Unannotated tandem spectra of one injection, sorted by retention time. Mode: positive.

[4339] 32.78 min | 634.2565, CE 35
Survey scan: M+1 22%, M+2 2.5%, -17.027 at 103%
{"data": [[386.1890, 19], [443.4000, 33], [444.2147, 18], [458.2781, 19], [479.9630, 24], [501.5573, 50], [528.4503, 54], [541.9086, 21], [553.2095, 18], [568.1777, 67], [569.1362, 18], [582.5479, 26], [587.6172, 98], [588.2888, 24], [616.0126, 100], [616.7423, 28], [618.9740, 52], [625.5102, 17]]}

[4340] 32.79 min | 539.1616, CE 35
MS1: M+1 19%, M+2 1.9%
{"data": [[167.8132, 12], [272.1267, 28], [273.1160, 29], [290.2524, 100], [291.1794, 61], [303.2971, 11], [359.0928, 14], [362.3365, 17], [377.3501, 10], [407.3401, 11], [441.0856, 9], [446.3211, 21], [452.5545, 10], [453.2270, 30], [495.2602, 36], [520.5877, 15], [521.3382, 43], [530.0170, 10]]}

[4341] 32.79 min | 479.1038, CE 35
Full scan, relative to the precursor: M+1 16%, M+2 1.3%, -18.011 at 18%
{"data": [[242.8303, 3], [283.2110, 5], [311.0605, 3], [316.2190, 8], [333.0797, 4], [335.0891, 4], [349.9710, 7], [356.9689, 6], [362.7800, 3], [365.1177, 5], [389.4750, 3], [416.4512, 3], [435.2445, 5], [437.2211, 5], [443.2486, 22], [451.1180, 4], [461.2711, 100], [469.9384, 7]]}

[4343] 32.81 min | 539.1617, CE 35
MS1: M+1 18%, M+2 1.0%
{"data": [[167.9790, 8], [187.2414, 10], [224.1404, 16], [228.0955, 9], [272.9924, 59], [290.1853, 74], [291.1503, 100], [362.3604, 34], [363.1907, 21], [374.2703, 13], [375.1731, 14], [377.2838, 18], [436.4184, 13], [446.0555, 27], [453.2500, 21], [493.8227, 15], [495.2421, 10], [521.2745, 33]]}

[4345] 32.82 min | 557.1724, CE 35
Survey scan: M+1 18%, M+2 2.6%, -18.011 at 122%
{"data": [[272.2778, 34], [289.9744, 27], [291.0836, 21], [308.0610, 37], [346.0518, 24], [364.0904, 23], [394.0620, 26], [424.4014, 22], [425.3431, 35], [478.0623, 24], [496.9171, 100], [519.6895, 42], [538.3166, 70], [539.3384, 75], [542.8068, 27], [543.5092, 33], [545.2513, 43], [545.8651, 30]]}

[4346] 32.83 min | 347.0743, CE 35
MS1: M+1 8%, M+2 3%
{"data": [[131.0894, 3], [166.1832, 3], [185.1337, 12], [225.1715, 7], [231.0290, 4], [248.2215, 6], [254.1884, 3], [257.1313, 7], [300.7680, 3], [303.1276, 100], [310.2382, 13], [311.1162, 12], [317.1464, 10], [328.2668, 35], [329.1384, 95], [330.0631, 6], [337.7209, 6], [340.2422, 3]]}

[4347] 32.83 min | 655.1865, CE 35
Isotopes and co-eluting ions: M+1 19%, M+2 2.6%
{"data": [[345.4171, 4], [347.1124, 4], [363.1349, 9], [454.3209, 4], [467.0629, 3], [500.5909, 6], [525.2014, 17], [551.4551, 3], [567.2125, 100], [584.7090, 3], [599.8243, 3], [609.4546, 3], [610.7314, 3], [619.4667, 5], [636.2253, 6], [637.1008, 6], [637.7189, 9], [638.3406, 3]]}

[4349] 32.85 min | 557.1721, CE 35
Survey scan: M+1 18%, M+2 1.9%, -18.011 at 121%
{"data": [[240.8057, 23], [248.2032, 13], [255.1796, 16], [301.0916, 22], [394.2658, 24], [402.1254, 14], [435.6613, 20], [437.7411, 19], [445.4540, 15], [447.4149, 18], [476.7277, 17], [497.3061, 13], [503.3033, 19], [509.5905, 14], [520.0760, 16], [538.4255, 100], [539.2717, 94], [547.3909, 33]]}

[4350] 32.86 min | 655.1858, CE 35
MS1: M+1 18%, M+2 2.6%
{"data": [[302.9102, 4], [306.2202, 4], [345.2689, 6], [346.1205, 5], [347.1409, 11], [363.1967, 5], [435.3611, 3], [493.3210, 6], [515.5591, 3], [520.3195, 3], [525.3201, 11], [567.1541, 100], [582.4560, 3], [593.3782, 4], [601.2390, 5], [632.4684, 5], [636.2176, 6], [637.1805, 21]]}

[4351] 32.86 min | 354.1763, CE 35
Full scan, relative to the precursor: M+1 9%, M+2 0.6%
{"data": [[157.1293, 7], [173.9995, 35], [192.1535, 88], [203.0320, 5], [234.1447, 7], [264.9419, 4], [285.3052, 5], [295.2917, 6], [296.2517, 8], [300.1483, 4], [318.0013, 36], [319.2502, 7], [330.7214, 9], [331.3561, 11], [336.1734, 100], [337.1072, 21], [339.7258, 9]]}

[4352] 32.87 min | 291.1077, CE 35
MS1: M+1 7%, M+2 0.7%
{"data": [[83.9850, 11], [84.9027, 11], [126.0137, 15], [127.0124, 31], [168.2151, 15], [169.1106, 23], [187.0802, 3], [189.1075, 11], [190.0374, 4], [204.1804, 7], [205.1054, 16], [213.1140, 13], [231.0125, 39], [245.1206, 7], [255.1541, 4], [261.2159, 3], [262.9789, 7], [273.1421, 100]]}

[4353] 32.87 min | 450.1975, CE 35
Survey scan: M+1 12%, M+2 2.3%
{"data": [[145.0284, 99], [150.0528, 11], [162.9461, 37], [175.2198, 13], [204.9642, 10], [217.0823, 88], [229.1883, 12], [234.9270, 100], [247.0334, 20], [252.7422, 56], [258.9580, 15], [265.1482, 32], [295.0796, 35], [300.8917, 51], [317.8318, 5], [414.3200, 6], [431.9562, 11], [432.8679, 20]]}

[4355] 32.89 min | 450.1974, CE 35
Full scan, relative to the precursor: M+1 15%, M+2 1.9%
{"data": [[145.0284, 76], [162.8912, 38], [187.0617, 15], [204.8914, 9], [217.0979, 100], [234.8863, 85], [247.1345, 18], [252.7615, 42], [258.8193, 23], [264.9670, 21], [270.3220, 11], [270.9882, 11], [294.8335, 43], [300.9083, 51], [318.2806, 14], [324.9750, 14], [432.4272, 26], [433.1601, 14]]}

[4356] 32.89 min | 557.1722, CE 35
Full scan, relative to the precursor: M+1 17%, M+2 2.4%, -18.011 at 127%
{"data": [[188.0523, 20], [263.2225, 24], [308.1597, 48], [362.7282, 19], [371.1781, 18], [380.6567, 16], [395.3958, 22], [403.0611, 44], [409.2357, 21], [436.3162, 28], [495.2080, 19], [502.7960, 29], [513.1942, 16], [515.9540, 19], [519.3870, 21], [521.7001, 38], [538.3630, 100], [539.1594, 53]]}

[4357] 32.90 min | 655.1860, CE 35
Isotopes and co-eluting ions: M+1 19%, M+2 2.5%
{"data": [[302.9254, 7], [331.2132, 6], [347.3114, 10], [355.2879, 4], [363.1686, 16], [371.1018, 4], [424.5196, 9], [437.0826, 3], [446.2595, 3], [473.3045, 3], [492.8649, 9], [525.2430, 7], [567.1317, 100], [568.8934, 4], [611.1807, 6], [635.7819, 11], [636.4892, 6], [637.3966, 25]]}

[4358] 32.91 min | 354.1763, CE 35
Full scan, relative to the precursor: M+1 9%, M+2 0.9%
{"data": [[111.9343, 3], [173.9476, 14], [182.2079, 7], [192.1045, 33], [193.1446, 3], [259.0665, 7], [265.7783, 5], [288.1588, 10], [308.2881, 12], [313.2473, 36], [317.8754, 3], [331.1498, 15], [335.1335, 4], [336.1970, 100], [337.2136, 55]]}

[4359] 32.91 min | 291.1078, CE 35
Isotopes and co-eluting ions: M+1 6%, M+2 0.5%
{"data": [[83.8787, 16], [84.9824, 11], [125.9483, 20], [127.0018, 25], [167.9834, 21], [169.0663, 32], [189.0077, 7], [190.0379, 4], [204.1257, 11], [205.1048, 14], [227.0952, 5], [229.0391, 7], [230.9340, 41], [245.2507, 13], [247.2085, 5], [263.2127, 7], [271.8847, 16], [273.0934, 100]]}

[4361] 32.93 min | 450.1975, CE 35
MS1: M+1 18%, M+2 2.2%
{"data": [[145.0439, 92], [149.9301, 6], [175.0801, 13], [180.9134, 10], [204.9963, 17], [217.1279, 100], [229.0003, 8], [235.0051, 99], [246.9643, 8], [252.7301, 42], [259.0071, 21], [265.1080, 28], [270.7301, 12], [295.0267, 41], [300.8907, 54], [318.0563, 6], [433.2131, 15], [441.3026, 6]]}

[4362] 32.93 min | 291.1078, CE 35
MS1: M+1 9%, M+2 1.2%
{"data": [[83.8834, 11], [84.9841, 8], [109.0667, 4], [125.9848, 23], [127.0480, 33], [144.9076, 3], [168.0490, 12], [169.0728, 30], [190.0788, 7], [204.1515, 11], [205.1494, 14], [213.0134, 8], [229.0476, 4], [231.0473, 31], [245.2154, 4], [255.1794, 5], [263.0382, 9], [273.1597, 100]]}

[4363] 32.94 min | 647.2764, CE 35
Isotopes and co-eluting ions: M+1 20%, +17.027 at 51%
{"data": [[279.2454, 38], [412.1492, 40], [431.1296, 37], [471.4402, 96], [484.0778, 50], [484.8616, 82], [492.0588, 47], [492.8507, 88], [495.8266, 38], [532.3056, 43], [583.4097, 38], [585.2778, 37], [600.6642, 93], [603.1822, 66], [604.4605, 83], [628.3776, 100], [629.0157, 91], [638.6577, 52]]}

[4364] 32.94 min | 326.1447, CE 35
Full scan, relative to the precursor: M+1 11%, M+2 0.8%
{"data": [[104.9063, 2], [132.8313, 2], [230.9142, 9], [232.0304, 13], [248.9138, 6], [250.0240, 6], [250.9662, 4], [270.1667, 2], [273.0997, 3], [274.1110, 14], [291.1240, 38], [292.0491, 100], [309.1912, 3]]}

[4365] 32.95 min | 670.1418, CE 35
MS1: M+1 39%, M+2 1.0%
{"data": [[361.2980, 10], [452.3022, 3], [493.3666, 59], [494.4729, 17], [498.1158, 4], [508.0605, 4], [524.1710, 18], [573.9034, 7], [582.2054, 4], [583.5573, 20], [584.1978, 100], [609.3787, 10], [610.1404, 19], [630.8586, 12], [633.0940, 4], [651.2103, 8], [652.0178, 4], [653.8554, 6]]}

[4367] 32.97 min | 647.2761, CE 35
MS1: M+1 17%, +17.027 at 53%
{"data": [[299.0840, 30], [339.1970, 81], [345.1000, 24], [380.0292, 22], [388.4164, 26], [391.2625, 22], [426.3760, 38], [455.3051, 64], [461.0049, 32], [462.9515, 50], [467.7180, 22], [473.1153, 28], [483.7591, 34], [485.0024, 78], [492.0214, 36], [497.1556, 32], [628.1916, 28], [629.2803, 100]]}

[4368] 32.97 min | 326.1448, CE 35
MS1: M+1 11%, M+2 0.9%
{"data": [[104.8832, 2], [215.0020, 3], [228.8578, 2], [230.9007, 8], [232.0287, 13], [248.9793, 8], [249.9990, 9], [251.1241, 2], [269.2171, 3], [270.3167, 6], [273.2329, 4], [274.0936, 14], [291.0968, 50], [291.9566, 100], [309.1578, 5]]}

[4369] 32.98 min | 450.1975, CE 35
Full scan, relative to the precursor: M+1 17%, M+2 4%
{"data": [[144.9896, 21], [146.1037, 29], [163.0137, 27], [163.9249, 25], [206.0349, 29], [217.0464, 20], [234.9663, 60], [235.8735, 51], [253.8382, 16], [266.1992, 16], [270.8050, 35], [301.0318, 33], [355.1837, 23], [380.6758, 19], [385.7553, 20], [398.4419, 19], [433.2154, 100], [441.7898, 25]]}

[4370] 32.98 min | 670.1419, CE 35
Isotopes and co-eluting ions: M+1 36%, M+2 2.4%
{"data": [[361.1627, 6], [441.3743, 5], [493.3149, 38], [494.4706, 8], [498.0036, 4], [508.2236, 7], [524.0774, 11], [540.1201, 4], [573.8622, 10], [581.0297, 4], [582.2651, 8], [583.5709, 28], [584.2050, 100], [592.1099, 7], [609.8727, 31], [625.5286, 4], [630.6786, 4], [652.2395, 4]]}

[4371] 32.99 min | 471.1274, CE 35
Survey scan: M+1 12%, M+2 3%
{"data": [[164.8525, 8], [205.0318, 14], [222.1440, 22], [260.2028, 10], [268.3293, 8], [329.0934, 20], [339.1013, 100], [340.3314, 53], [385.0721, 10], [420.3593, 13], [424.0165, 14], [426.2707, 23], [427.1813, 35], [435.3999, 19], [453.2577, 67]]}

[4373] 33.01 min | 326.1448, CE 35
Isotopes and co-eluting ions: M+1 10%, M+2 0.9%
{"data": [[104.9357, 3], [126.8377, 2], [133.0158, 3], [231.0700, 8], [232.0403, 19], [233.1438, 3], [249.1396, 7], [250.0724, 10], [251.0684, 2], [267.1250, 2], [270.3320, 3], [274.0319, 20], [291.3518, 62], [292.1201, 100], [298.3298, 9], [299.3279, 6], [309.2664, 9]]}

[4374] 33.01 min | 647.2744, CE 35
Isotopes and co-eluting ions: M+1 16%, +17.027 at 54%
{"data": [[404.3677, 21], [433.7607, 70], [463.1337, 25], [471.0737, 38], [472.5791, 21], [485.0939, 25], [492.4698, 100], [495.0348, 21], [500.1489, 31], [516.2750, 17], [524.4023, 18], [534.2927, 34], [566.3162, 16], [571.2657, 20], [581.1948, 26], [603.3302, 16], [629.2119, 51], [630.0342, 55]]}

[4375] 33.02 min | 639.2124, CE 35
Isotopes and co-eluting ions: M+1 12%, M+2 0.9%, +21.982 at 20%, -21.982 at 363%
{"data": [[234.0796, 12], [271.9990, 13], [318.2776, 10], [331.2321, 100], [431.4204, 39], [445.4962, 12], [470.7269, 14], [476.3245, 22], [489.1284, 11], [495.1375, 17], [551.2265, 40], [590.7664, 27], [595.0737, 12], [601.9869, 34], [603.3314, 19], [615.0410, 21], [621.0937, 44], [623.3816, 17]]}

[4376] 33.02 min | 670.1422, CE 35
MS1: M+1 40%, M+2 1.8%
{"data": [[361.1815, 3], [441.2593, 6], [464.1268, 3], [493.4891, 31], [494.2900, 8], [498.1169, 3], [508.1429, 5], [523.9059, 9], [540.1028, 6], [566.1851, 5], [573.9622, 8], [580.9977, 5], [582.1718, 5], [584.0181, 100], [609.9269, 32], [628.1987, 3], [630.8060, 7], [651.3589, 6]]}

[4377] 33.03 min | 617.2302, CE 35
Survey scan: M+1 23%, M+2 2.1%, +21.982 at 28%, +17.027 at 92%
{"data": [[438.0115, 17], [443.0547, 17], [486.3414, 50], [487.2621, 20], [519.8079, 20], [529.2166, 15], [530.0316, 55], [537.2468, 25], [541.2908, 29], [557.5479, 100], [568.4272, 45], [573.5609, 31], [577.8364, 27], [594.9249, 20], [600.2360, 67], [608.8215, 17]]}

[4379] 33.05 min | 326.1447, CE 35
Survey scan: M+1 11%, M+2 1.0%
{"data": [[104.9629, 3], [230.9831, 18], [248.9006, 12], [273.0287, 14], [290.8832, 100]]}

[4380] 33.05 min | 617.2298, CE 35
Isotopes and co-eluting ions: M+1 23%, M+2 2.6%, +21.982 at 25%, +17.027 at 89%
{"data": [[337.1546, 39], [379.8990, 20], [392.2279, 18], [431.0989, 24], [447.3973, 34], [453.4580, 24], [485.9491, 48], [497.3033, 32], [509.0040, 39], [513.3433, 41], [527.1016, 18], [532.2155, 41], [559.3522, 31], [571.8386, 35], [582.8134, 37], [599.8041, 100]]}

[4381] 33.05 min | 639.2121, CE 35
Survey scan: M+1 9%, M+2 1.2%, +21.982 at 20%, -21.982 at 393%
{"data": [[281.1018, 11], [308.2908, 16], [331.2380, 100], [373.1550, 13], [432.4863, 11], [458.4310, 14], [484.0643, 22], [489.3222, 13], [536.2760, 12], [545.0872, 19], [551.1699, 30], [553.1857, 32], [558.1083, 20], [572.9049, 16], [579.4882, 20], [592.1937, 24], [621.3658, 85], [626.8444, 13]]}

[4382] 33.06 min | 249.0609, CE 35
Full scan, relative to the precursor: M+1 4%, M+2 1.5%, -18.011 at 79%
{"data": [[108.8557, 3], [115.0041, 5], [117.0883, 3], [126.9206, 45], [144.9704, 6], [150.9454, 2], [173.0011, 16], [175.0480, 3], [183.0537, 2], [212.9218, 4], [230.9703, 100]]}

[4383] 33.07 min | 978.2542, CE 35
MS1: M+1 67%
{"data": [[571.4296, 52], [920.4921, 100], [923.5898, 22], [959.7392, 34], [960.7405, 28]]}

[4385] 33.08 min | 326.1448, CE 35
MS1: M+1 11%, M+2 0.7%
{"data": [[104.9430, 3], [231.1226, 17], [248.9568, 12], [273.1236, 15], [290.8930, 100]]}

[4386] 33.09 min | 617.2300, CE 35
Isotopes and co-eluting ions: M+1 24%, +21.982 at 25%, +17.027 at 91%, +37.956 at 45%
{"data": [[310.7202, 14], [349.2255, 11], [372.1324, 14], [396.1127, 15], [397.3216, 15], [437.8300, 11], [447.9813, 14], [483.3768, 14], [485.4640, 14], [494.4034, 16], [503.5019, 20], [534.5350, 16], [566.7057, 11], [573.9460, 42], [600.0903, 100], [601.4989, 16], [602.3969, 19]]}

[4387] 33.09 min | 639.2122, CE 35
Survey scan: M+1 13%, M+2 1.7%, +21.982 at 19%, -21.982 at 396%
{"data": [[237.2276, 10], [263.0814, 15], [265.0039, 9], [312.3165, 12], [331.1969, 100], [412.8748, 27], [476.2979, 14], [484.7111, 26], [495.2971, 12], [497.1147, 12], [506.2563, 11], [542.7875, 19], [551.4612, 18], [579.2657, 16], [616.2286, 9], [619.8193, 11], [620.4208, 30], [621.2890, 21]]}

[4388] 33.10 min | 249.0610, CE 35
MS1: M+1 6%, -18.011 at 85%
{"data": [[109.0030, 7], [114.9893, 5], [126.9065, 37], [129.9860, 2], [173.0618, 11], [186.9797, 3], [189.0583, 6], [203.1100, 4], [204.0160, 2], [205.0625, 4], [230.8529, 100]]}

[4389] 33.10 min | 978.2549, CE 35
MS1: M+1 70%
{"data": [[287.0244, 100], [682.4690, 68], [847.9282, 87], [919.5413, 68], [941.4670, 67]]}

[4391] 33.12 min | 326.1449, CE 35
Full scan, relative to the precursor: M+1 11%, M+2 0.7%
{"data": [[104.9513, 2], [230.9644, 17], [248.9549, 12], [273.0163, 14], [290.8985, 100]]}

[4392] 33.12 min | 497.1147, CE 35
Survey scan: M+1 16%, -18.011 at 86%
{"data": [[249.0856, 6], [271.1414, 15], [275.2123, 8], [299.3508, 8], [314.7732, 10], [317.0052, 8], [334.1881, 15], [335.3492, 8], [349.2473, 9], [362.1768, 13], [367.3720, 10], [391.3245, 12], [407.0595, 10], [417.0303, 8], [422.3925, 27], [433.1107, 11], [478.8893, 100], [490.3553, 9]]}

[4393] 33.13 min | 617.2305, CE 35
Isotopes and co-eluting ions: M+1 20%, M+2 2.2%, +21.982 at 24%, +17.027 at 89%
{"data": [[248.8960, 18], [288.0829, 14], [293.3673, 14], [352.3026, 14], [355.2114, 12], [383.1804, 14], [410.3364, 13], [437.1353, 14], [438.7996, 12], [448.2688, 30], [454.5134, 12], [494.5654, 15], [518.5756, 14], [550.6287, 14], [557.0998, 12], [571.3997, 17], [582.6987, 18], [599.5019, 100]]}

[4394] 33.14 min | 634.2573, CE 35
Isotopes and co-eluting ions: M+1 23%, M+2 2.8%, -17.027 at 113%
{"data": [[325.3873, 18], [328.1833, 9], [377.9410, 8], [393.0673, 14], [472.1790, 27], [483.0374, 13], [490.1962, 11], [536.9000, 14], [538.2382, 10], [587.4726, 100], [588.4664, 57], [589.3072, 16], [600.1721, 22], [603.5439, 9], [615.1468, 16], [616.2692, 19], [617.2348, 24], [620.9645, 10]]}

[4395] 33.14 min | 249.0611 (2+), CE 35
{"data": [[98.9255, 2], [114.9097, 6], [116.9959, 2], [126.9210, 40], [145.0394, 4], [173.0225, 16], [175.2289, 2], [190.9536, 3], [202.2829, 3], [213.1147, 6], [213.7818, 2], [221.2753, 3], [230.9301, 100], [234.0868, 3]]}

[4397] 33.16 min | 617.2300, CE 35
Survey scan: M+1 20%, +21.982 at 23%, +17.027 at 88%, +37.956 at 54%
{"data": [[306.0392, 31], [322.3408, 56], [396.9288, 62], [462.6583, 60], [471.1192, 53], [484.0367, 31], [495.1272, 66], [496.2842, 61], [500.3978, 34], [501.6542, 34], [518.5944, 48], [540.3762, 31], [571.1060, 39], [572.0901, 59], [586.8510, 34], [598.4067, 91], [599.3478, 100], [605.3758, 51]]}

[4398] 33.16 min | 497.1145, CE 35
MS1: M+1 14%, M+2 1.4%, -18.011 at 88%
{"data": [[295.0963, 7], [309.0422, 9], [330.0323, 7], [330.9943, 3], [362.7808, 19], [364.3320, 5], [407.4508, 7], [411.2324, 11], [422.2367, 6], [430.9956, 5], [437.1639, 8], [453.4821, 12], [469.4185, 4], [478.5279, 9], [479.2271, 100], [480.1468, 17]]}

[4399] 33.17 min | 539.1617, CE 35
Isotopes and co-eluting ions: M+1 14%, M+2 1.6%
{"data": [[272.2006, 48], [273.0799, 21], [277.1803, 21], [290.2520, 100], [291.0398, 92], [362.3361, 70], [363.2887, 59], [367.4173, 24], [377.0809, 31], [407.3196, 30], [423.4363, 20], [446.3293, 20], [477.2498, 19], [503.2686, 22], [508.2866, 21], [515.5767, 28], [520.2822, 20], [521.1392, 34]]}

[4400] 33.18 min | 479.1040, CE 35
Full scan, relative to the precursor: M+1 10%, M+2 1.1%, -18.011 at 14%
{"data": [[195.0409, 7], [213.0123, 6], [230.1036, 8], [287.8222, 6], [297.2044, 11], [303.0807, 6], [328.3259, 6], [331.3038, 6], [350.4058, 18], [371.1976, 5], [374.1862, 7], [375.1757, 7], [389.4039, 5], [430.9835, 11], [433.3761, 5], [435.2208, 12], [443.2053, 27], [461.2095, 100]]}

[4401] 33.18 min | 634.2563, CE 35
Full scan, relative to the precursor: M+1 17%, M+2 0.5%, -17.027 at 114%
{"data": [[269.2080, 3], [365.9995, 4], [413.2803, 7], [445.2051, 6], [461.1836, 11], [483.0716, 10], [496.3715, 4], [544.2391, 7], [547.2686, 7], [567.7812, 4], [568.4164, 7], [587.6499, 100], [588.4091, 12], [590.2402, 15], [616.2644, 43], [616.9240, 18]]}

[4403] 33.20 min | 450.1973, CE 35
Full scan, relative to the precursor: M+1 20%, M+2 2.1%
{"data": [[145.0343, 100], [146.0464, 42], [162.9289, 40], [217.0984, 46], [217.9833, 84], [235.0318, 70], [236.0126, 55], [247.1638, 14], [248.0253, 13], [258.9796, 23], [260.0463, 22], [294.8777, 29], [296.0027, 14], [300.8820, 39], [301.9476, 39], [407.4106, 14], [432.8804, 30], [433.9076, 24]]}

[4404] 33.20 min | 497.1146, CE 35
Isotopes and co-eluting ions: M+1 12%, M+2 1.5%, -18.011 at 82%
{"data": [[235.9672, 9], [254.1482, 13], [255.1047, 10], [270.9696, 10], [309.1409, 14], [334.3091, 14], [361.2112, 20], [364.9953, 31], [372.2227, 9], [393.2374, 11], [398.0826, 14], [422.3271, 43], [423.3243, 12], [453.3700, 13], [479.1153, 100], [480.2464, 15], [481.6814, 13], [482.3608, 14]]}

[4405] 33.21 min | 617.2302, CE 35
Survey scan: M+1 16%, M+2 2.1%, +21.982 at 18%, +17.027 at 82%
{"data": [[316.0293, 28], [342.2609, 30], [401.2167, 25], [431.9302, 77], [446.9421, 28], [452.3262, 52], [467.0909, 46], [470.4097, 37], [483.9807, 24], [513.3023, 50], [518.3469, 41], [523.8527, 41], [537.0256, 26], [562.8384, 55], [589.4954, 48], [594.4758, 26], [597.9889, 26], [599.1592, 100]]}

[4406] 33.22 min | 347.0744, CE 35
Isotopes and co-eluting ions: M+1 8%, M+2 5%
{"data": [[166.0272, 6], [181.9710, 5], [183.9235, 5], [185.0846, 28], [203.1630, 10], [243.0863, 5], [257.1321, 13], [268.0760, 8], [277.2109, 6], [284.1850, 5], [301.0695, 9], [303.1732, 35], [310.2090, 13], [311.1388, 25], [314.0127, 5], [317.1053, 23], [328.1647, 44], [329.2566, 100]]}

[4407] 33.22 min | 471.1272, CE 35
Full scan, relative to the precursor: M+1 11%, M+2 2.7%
{"data": [[206.2552, 12], [217.1773, 6], [255.1463, 10], [306.2364, 10], [318.0598, 12], [325.2592, 8], [335.2315, 10], [339.1803, 83], [340.3848, 70], [341.3505, 11], [357.3426, 7], [410.9325, 7], [426.1964, 100], [427.2960, 46], [434.2850, 14], [452.4365, 30], [453.2475, 28], [461.7535, 15]]}

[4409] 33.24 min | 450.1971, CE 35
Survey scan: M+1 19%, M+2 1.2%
{"data": [[144.9738, 71], [146.0166, 56], [162.8099, 45], [205.0991, 20], [217.0910, 100], [218.1346, 57], [234.9643, 77], [236.0853, 69], [265.1257, 22], [266.1306, 22], [271.0184, 18], [272.0172, 13], [295.1241, 45], [296.0571, 27], [300.9272, 35], [301.9904, 43], [433.4379, 32], [434.1650, 20]]}

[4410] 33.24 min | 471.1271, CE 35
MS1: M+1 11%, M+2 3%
{"data": [[228.9074, 9], [254.7629, 9], [270.9591, 8], [304.2972, 8], [308.9348, 15], [317.0508, 7], [326.0854, 13], [339.2037, 38], [372.2334, 11], [386.2284, 10], [389.9592, 8], [404.1230, 13], [406.7139, 12], [411.0434, 13], [426.2400, 100], [427.3322, 84], [452.4752, 21], [453.2176, 50]]}

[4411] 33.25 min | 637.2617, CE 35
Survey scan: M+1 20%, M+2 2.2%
{"data": [[188.0888, 50], [205.0925, 100], [337.1535, 2], [473.8705, 2], [486.3462, 2], [507.0769, 2], [564.7798, 3], [571.2601, 2], [575.1094, 3], [596.7332, 2], [619.3694, 4]]}

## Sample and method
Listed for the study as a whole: Petroselinum crispum, blank sample
Instrument: LTQ-FT (Thermo Fisher Scientific)
Sample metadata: tissue: shoot; treatment: cultivation shelf grown; cultivar: Paramount; organism: Petroselinum crispum
Title: LC-MS analysis of parsley
